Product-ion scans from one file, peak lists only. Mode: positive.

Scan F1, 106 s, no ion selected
220.34 100
232.14 41
231.95 38
232.38 31
220.04 30
246.25 20
246.07 17
244.30 15
275.80 6
189.30 5
202.40 5
213.24 5
213.36 5
258.00 5
193.34 4
201.98 4
233.40 4
245.73 4
247.10 4
247.50 4
259.50 4
263.47 4

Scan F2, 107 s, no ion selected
232.09 100
232.30 94
232.45 69
220.11 60
246.10 40
231.84 37
246.39 34
417.56 34
220.48 31
244.06 26
244.50 23
219.85 20
262.10 20
202.10 17
192.70 14
276.07 14
294.06 14
386.30 14
185.10 11
193.27 11
217.90 11
230.10 11

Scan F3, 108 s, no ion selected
232.17 100
232.43 90
231.96 73
231.82 50
246.31 40
220.40 37
219.96 33
246.00 33
218.04 30
218.20 27
220.19 23
244.40 20
247.07 20
244.20 17
245.80 17
248.40 17
262.30 17
205.16 13
206.09 13
219.20 13
241.50 13
244.00 13

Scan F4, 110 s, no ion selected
232.20 100
231.97 96
232.35 73
220.00 62
231.85 54
246.27 54
218.15 50
220.22 50
246.10 42
217.84 38
219.85 38
245.89 38
211.14 35
243.96 31
219.47 23
260.20 23
202.03 19
221.10 19
233.00 19
188.03 15
193.38 15
233.30 15

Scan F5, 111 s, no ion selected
232.16 100
231.91 73
220.19 68
218.20 59
262.20 59
217.81 50
218.36 50
218.00 45
246.02 45
219.83 32
260.22 32
415.53 32
188.98 23
193.01 23
205.27 23
239.00 23
292.24 23
196.00 18
202.10 18
244.40 18
246.29 18
246.90 18

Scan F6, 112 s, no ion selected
217.96 100
218.29 62
232.21 62
232.39 62
262.21 42
219.06 38
219.95 38
231.86 38
213.44 33
220.15 33
246.26 29
260.40 29
260.07 25
193.20 21
262.04 21
218.56 17
233.00 17
245.95 17
259.77 17
261.80 17
276.20 17
419.57 17

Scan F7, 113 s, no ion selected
218.12 100
218.01 69
218.35 69
232.25 38
232.60 38
232.02 31
218.55 28
246.50 25
260.13 25
262.32 25
260.40 22
191.05 19
219.37 19
231.85 19
189.10 16
192.86 16
193.10 16
217.74 16
218.76 16
219.06 16
220.23 16
245.97 16

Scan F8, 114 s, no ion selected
217.96 100
232.31 22
262.00 14
262.25 14
246.20 13
274.10 13
194.10 10
218.23 9
218.50 9
224.90 9
245.30 9
246.00 9
260.01 9
195.40 7
204.70 7
262.60 7
288.40 7
189.03 6
219.88 6
220.35 6
225.10 6
244.10 6

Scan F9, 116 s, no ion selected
218.13 100
262.37 37
218.56 33
231.90 30
232.23 26
262.19 26
292.30 22
189.10 15
190.10 15
191.20 15
193.10 15
219.23 15
246.37 15
188.10 11
188.36 11
193.35 11
203.09 11
206.40 11
208.40 11
219.84 11
228.36 11
244.40 11

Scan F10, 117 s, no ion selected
218.20 100
217.96 91
218.40 48
232.03 39
262.27 35
262.46 35
193.30 30
261.97 30
291.80 26
220.10 17
231.95 17
263.30 17
274.00 17
190.60 13
199.40 13
203.00 13
209.80 13
211.24 13
232.45 13
233.20 13
241.30 13
242.00 13

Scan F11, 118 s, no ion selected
218.03 100
262.26 12
246.50 8
246.17 7
232.17 6
211.30 5
274.43 5
205.30 4
218.40 4
228.10 4
263.30 4
276.20 4
192.90 3
204.04 3
213.30 3
242.50 3
261.80 3
293.70 3
293.90 3
296.00 3
364.40 3
401.60 3

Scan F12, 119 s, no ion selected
246.20 100
218.46 89
262.08 89
217.94 78
218.10 78
218.31 78
232.47 78
246.40 78
262.32 78
204.30 67
190.20 56
219.00 56
274.40 56
188.00 44
194.20 44
203.70 44
232.34 44
261.80 44
274.57 44
288.60 44
291.40 44
193.01 33

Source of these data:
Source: Homo sapiens
Mass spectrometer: ABI Sciex 5500 QTrap
Treatment: TVB-2640
Medium: RPMI-1640 with 10% dialyzed FBS
Dose: 200 nM
Method: HILIC, ZIC-HILIC, triple-quadrupole precursor ion scan m/z 85
Material: breast cancer cells
Time: 24 h
Strain: BT-474
Dataset: Relative concentrations of acylcarnitines in BT-474 cells treated with FASN inhibitors TVB-2640 and TVB-3166
